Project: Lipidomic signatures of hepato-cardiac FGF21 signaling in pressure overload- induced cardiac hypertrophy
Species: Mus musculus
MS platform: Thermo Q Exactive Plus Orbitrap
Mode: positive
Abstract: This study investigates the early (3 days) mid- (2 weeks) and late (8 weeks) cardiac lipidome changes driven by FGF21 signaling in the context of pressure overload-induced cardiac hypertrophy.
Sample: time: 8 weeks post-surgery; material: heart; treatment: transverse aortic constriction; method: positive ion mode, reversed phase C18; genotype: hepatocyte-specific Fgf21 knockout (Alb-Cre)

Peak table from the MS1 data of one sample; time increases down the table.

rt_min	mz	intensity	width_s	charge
3.03	543.3836	4.5e5	21	-
3.03	279.1816	4.1e5	17	-
3.07	218.1543	3.8e5	28	-
3.10	236.2121	4.0e5	41	-
3.13	557.3992	6.1e5	211	-
3.13	285.2366	5.7e5	218	-
3.13	290.1863	5.4e5	251	-
3.16	285.3345	4.6e5	79	-
3.16	202.1803	4.1e5	24	-
3.16	228.1497	4.0e5	25	-
3.16	617.4674	3.8e5	17	-
3.19	307.2016	4.4e5	103	-
3.19	238.1799	4.0e5	19	-
3.19	705.5200	4.0e5	28	-
3.19	245.1761	3.4e5	15	-
3.22	162.1123	6.3e5	105	-
3.22	661.4936	4.1e5	25	-
3.22	189.1025	3.6e5	28	-
3.25	152.1265	5.2e5	132	-
3.25	243.1857	4.9e5	241	-
3.25	252.1788	4.7e5	145	-
3.25	170.1290	4.6e5	26	-
3.25	682.6547	4.4e5	15	-
3.25	193.1612	4.4e5	56	-
3.25	275.1754	4.0e5	90	-
3.25	259.1653	3.9e5	22	-
3.25	211.1555	3.9e5	51	-
3.25	197.1844	3.8e5	60	-
3.25	151.1120	3.8e5	13	-
3.28	308.1969	3.8e5	81	-
3.32	820.5496	7.8e5	11	-
3.41	790.5606	9.3e5	9	-
3.44	778.5028	6.8e5	11	-
3.44	307.2128	4.6e5	19	-
3.47	796.5139	6.5e5	11	-
3.47	171.1575	3.7e5	17	-
3.50	222.1679	7.1e5	19	-
3.50	218.1543	4.7e5	26	-
3.56	310.2239	3.5e5	21	-
3.60	224.1869	4.9e5	181	-
3.60	183.1574	4.7e5	226	-
3.60	283.2380	4.3e5	68	-
3.63	320.2333	6.6e5	306	-
3.63	309.2172	5.6e5	216	-
3.63	702.6235	5.3e5	64	-
3.63	304.2020	4.5e5	88	-
3.63	320.2809	4.2e5	58	-
3.63	198.1967	4.1e5	35	-
3.63	221.2015	4.1e5	19	-
3.63	682.6550	4.0e5	23	-
3.66	319.2493	5.2e5	154	-
3.66	171.1130	4.8e5	101	-
3.66	817.7237	4.6e5	51	-
3.66	228.1344	4.1e5	28	-
3.66	238.1799	3.8e5	19	-
3.69	268.2382	4.1e5	45	-
3.69	267.2292	3.8e5	21	-
3.69	249.2155	3.6e5	11	-
3.81	340.3938	6.1e5	232	-
3.81	193.0974	4.9e5	32	-
3.81	307.2129	4.5e5	41	-
3.81	543.3837	4.3e5	19	-
3.81	186.1279	4.2e5	64	-
3.81	280.2382	4.0e5	13	-
3.81	705.5201	3.6e5	15	-
3.84	331.2493	4.4e5	71	-
3.88	236.1950	3.6e5	15	-
3.88	183.1688	3.5e5	17	-
3.91	245.1761	3.6e5	24	-
4.00	802.5396	8.9e5	7	-
4.03	245.1942	4.6e5	204	-
4.06	256.1909	4.6e5	222	-
4.06	283.2380	3.6e5	21	-
4.06	238.1994	3.5e5	11	-
4.13	263.1947	4.3e5	64	-
4.16	181.1449	4.5e5	101	-
4.19	304.2020	4.2e5	10	-
4.19	268.2383	3.9e5	20	-
4.22	197.1844	4.3e5	7	-
4.22	157.0973	4.2e5	51	-
4.22	152.0709	4.1e5	30	-
4.22	198.1967	3.7e5	24	-
4.26	151.1120	4.1e5	26	-
4.28	281.2223	5.4e5	222	-
4.28	208.1527	4.7e5	133	-
4.28	178.1076	4.7e5	90	-
4.28	223.1555	4.6e5	54	-
4.38	152.1265	4.6e5	67	-
4.38	304.2020	3.7e5	10	-
4.41	285.3345	5.3e5	54	-
4.41	293.1860	4.9e5	264	-
4.41	238.1074	4.7e5	162	-
4.41	236.1397	4.3e5	60	-
4.41	180.1579	4.0e5	22	-
4.44	321.2762	4.4e5	114	-
4.44	245.1762	4.0e5	13	-
4.44	188.1647	4.0e5	17	-
4.47	228.1345	4.6e5	15	-
4.47	252.1788	4.4e5	21	-
4.47	193.1613	4.0e5	13	-
4.50	790.5398	5.5e5	15	-
4.50	262.1995	4.8e5	39	-
4.50	259.1654	3.8e5	64	-
4.54	293.1972	4.8e5	270	-
4.59	254.1499	4.8e5	32	-
4.59	275.1754	4.1e5	29	-
4.59	262.2028	3.8e5	11	-
4.62	178.0865	4.6e5	226	-
4.66	291.2068	5.1e5	307	-
4.66	282.2176	4.6e5	68	-
4.66	283.2380	4.4e5	32	-
4.66	178.1076	4.2e5	32	-
4.69	283.2016	4.8e5	158	-
4.69	152.0709	4.5e5	27	-
4.69	228.1498	4.4e5	12	-
4.69	279.1816	4.1e5	17	-
4.72	157.0973	4.6e5	34	-
4.72	661.4937	4.3e5	32	-
4.72	263.1947	4.1e5	32	-
4.72	249.2155	4.0e5	9	-
4.75	826.5368	7.8e5	10	-
4.75	331.2493	4.9e5	15	-
4.79	396.3322	5.3e5	127	-
4.79	319.2493	4.8e5	20	-
4.82	864.5916	8.3e5	9	-
4.82	162.1122	6.1e5	49	-
4.82	253.2386	5.4e5	309	-
4.82	170.1371	4.9e5	228	-
4.82	223.1554	4.5e5	41	-
4.87	253.2104	4.9e5	288	-
4.94	806.5675	1.1e6	10	-
4.94	888.6239	6.4e5	8	-
5.00	782.5618	6.3e5	8	-
5.04	868.5265	4.9e5	12	-
5.04	275.1867	4.2e5	36	-
5.04	705.5195	3.6e5	21	-
5.07	275.1754	3.9e5	10	-
5.10	265.2101	4.7e5	13	-
5.10	228.1497	4.3e5	13	-
5.10	307.2016	4.1e5	11	-
5.13	212.1476	5.1e5	302	-
5.13	661.4934	5.0e5	11	-
5.13	208.1527	4.9e5	11	-
5.13	239.1583	4.6e5	28	-
5.16	285.3344	5.6e5	15	-
5.16	230.1864	4.8e5	15	-
5.19	225.1235	5.6e5	294	-
5.19	300.2070	5.3e5	309	-
5.19	243.1857	4.4e5	34	-
5.19	265.1660	4.0e5	57	-
5.22	800.7254	8.5e5	39	-
5.22	245.1942	5.6e5	30	-
5.22	183.1574	5.2e5	73	-
5.22	319.2492	5.1e5	41	-
5.22	304.2019	4.3e5	17	-
5.22	159.1129	4.0e5	13	-
5.25	252.1819	5.1e5	43	-
5.25	163.0868	5.0e5	123	-
5.25	293.2447	4.8e5	230	-
5.25	320.2809	4.3e5	25	-
5.29	283.2380	4.1e5	15	-
5.29	307.2491	4.1e5	19	-
5.32	290.1863	4.8e5	92	-
5.32	178.0864	4.4e5	26	-
5.32	321.2761	3.9e5	51	-
5.35	255.1815	5.6e5	41	-
5.39	309.2172	5.3e5	49	-
5.44	747.5176	1.0e6	13	-
5.44	209.1843	5.2e5	26	-
5.44	293.1859	4.9e5	17	-
5.44	171.1130	4.7e5	26	-
5.50	243.1858	4.2e5	44	-
5.50	170.1371	4.0e5	15	-
5.54	200.1839	5.5e5	157	-
5.54	275.1866	4.3e5	24	-
5.57	746.5130	1.1e6	11	-
5.57	291.2543	5.2e5	53	-
5.57	269.1761	4.9e5	62	-
5.57	197.2015	4.4e5	28	-
5.57	256.1908	4.2e5	21	-
5.57	320.2809	4.2e5	30	-
5.60	304.2383	5.1e5	192	-
5.60	880.6218	4.9e5	43	-
5.63	285.3344	4.3e5	24	-
5.63	208.1527	4.0e5	11	-
5.67	882.6022	9.0e5	7	-
5.67	162.1125	6.3e5	40	-
5.67	262.1997	5.3e5	40	-
5.67	261.2424	5.2e5	23	-
5.67	265.2101	4.5e5	19	-
5.67	223.1553	3.9e5	19	-
5.69	200.1397	8.4e5	47	-
5.69	230.1501	7.1e5	45	-
5.69	157.1700	5.2e5	47	-
5.69	317.2336	4.7e5	98	-
5.69	218.1542	4.6e5	117	-
5.69	245.1942	4.4e5	42	-
5.69	224.1869	4.3e5	27	-
5.69	239.1583	4.2e5	19	-
5.72	268.2382	4.4e5	24	-
